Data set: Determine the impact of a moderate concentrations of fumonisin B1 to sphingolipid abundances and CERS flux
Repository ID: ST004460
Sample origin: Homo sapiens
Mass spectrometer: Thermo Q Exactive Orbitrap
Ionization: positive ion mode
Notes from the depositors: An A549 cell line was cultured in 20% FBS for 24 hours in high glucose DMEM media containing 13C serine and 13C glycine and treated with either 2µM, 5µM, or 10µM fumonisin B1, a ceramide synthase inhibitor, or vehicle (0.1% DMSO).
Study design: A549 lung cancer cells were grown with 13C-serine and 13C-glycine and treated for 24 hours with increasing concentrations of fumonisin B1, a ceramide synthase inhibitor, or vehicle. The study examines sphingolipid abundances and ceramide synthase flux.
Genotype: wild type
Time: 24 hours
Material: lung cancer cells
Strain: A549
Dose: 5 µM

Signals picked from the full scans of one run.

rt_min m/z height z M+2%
2.42 323.147 6.6e5 1 -
2.48 318.191 5.7e5 - -
2.53 309.090 1.6e5 - -
2.59 343.173 2.1e5 - -
2.60 369.189 1.6e5 - -
2.63 348.202 2.4e5 - -
2.73 311.147 6.6e5 1 -
2.73 397.184 2.7e5 - -
2.73 413.158 1.4e5 - -
2.74 327.121 2.0e5 - -
2.96 392.228 3.8e5 - -
3.00 304.176 2.2e5 - -
3.00 339.142 4.9e5 1 -
3.00 355.116 3.8e5 1 -
3.00 299.147 2.5e5 - -
3.00 300.181 1.4e5 - -
3.18 334.186 1.2e6 1 -
3.18 302.196 5.0e5 - -
3.18 307.152 1.9e5 - -
3.19 237.029 3.5e5 - -
3.57 276.181 1.7e5 - -
3.59 343.116 1.9e5 - -
3.60 327.142 3.1e5 1 -
3.69 315.159 2.8e5 1 -
3.69 322.186 1.6e5 - -
3.70 255.159 2.1e5 1 -
3.85 357.131 1.8e5 - -
3.86 385.184 2.0e5 - -
3.87 388.233 1.9e5 - -
3.91 376.233 5.1e5 1 -
3.97 336.202 1.4e6 1 -
3.97 331.191 7.6e5 1 -
4.01 341.157 4.2e5 - -
4.01 313.180 2.3e5 1 -
4.05 301.165 1.5e5 - -
4.06 323.147 3.0e5 1 -
4.06 321.174 2.7e5 - -
4.06 397.147 1.6e5 1 -
4.06 376.197 1.5e5 - -
4.14 283.190 2.3e5 - -
4.17 392.228 3.8e5 1 -
4.17 380.228 2.5e5 1 -
4.17 372.238 1.5e5 - -
4.18 346.223 8.3e5 1 -
4.18 351.178 1.9e5 1 -
4.18 383.205 1.5e5 - -
4.19 316.176 2.1e5 - -
4.23 271.190 4.0e5 1 -
4.25 288.217 1.9e5 - -
4.25 293.172 1.5e5 - -
4.30 358.223 2.3e5 1 -
4.31 425.215 3.1e5 1 -
4.31 273.170 1.4e5 - -
4.32 462.270 2.2e5 1 -
4.32 385.222 1.5e5 - -
4.33 420.260 6.1e5 1 -
4.36 311.185 5.8e5 1 -
4.36 320.207 4.3e5 - -
4.36 374.218 2.9e5 - -
4.36 285.170 2.2e5 - -
4.36 285.206 2.1e5 1 -
4.36 307.188 1.5e5 - -
4.38 394.244 5.1e5 - -
4.41 290.196 2.6e5 - -
4.41 374.254 1.9e5 1 -
4.42 399.199 2.3e5 - -
4.42 341.196 2.2e5 - -
4.42 390.213 1.6e5 - -
4.49 332.207 3.4e5 1 -
4.49 269.175 2.1e5 - -
4.49 342.228 1.5e5 - -
4.50 448.255 6.3e5 1 -
4.50 363.221 6.1e5 - -
4.50 325.201 2.8e5 1 -
4.50 506.297 2.8e5 - -
4.50 253.180 2.5e5 1 -
4.50 494.296 1.9e5 1 -
4.50 404.228 1.8e5 1 -
4.50 327.217 1.8e5 - -
4.50 474.270 1.5e5 - -
4.51 364.233 2.3e5 - -
4.52 295.191 3.7e5 1 -
4.55 436.255 8.3e5 1 -
4.55 379.216 3.9e5 - -
4.55 345.191 1.7e5 - -
4.58 441.210 2.2e5 - -
4.58 267.159 1.8e5 - -
4.59 422.239 2.1e5 - -
4.59 339.217 1.7e5 - -
4.60 367.173 4.2e5 1 -
4.60 416.265 3.9e5 1 -
4.60 344.243 2.6e5 1 -
4.60 488.286 1.6e5 - -
4.60 448.291 1.6e5 - -
4.61 418.244 5.0e5 - -
4.62 287.185 1.8e5 - -
4.62 383.147 1.5e5 - -
4.65 615.405 1.1e6 1 5
4.65 255.196 5.0e5 1 -
4.65 237.185 2.8e5 1 -
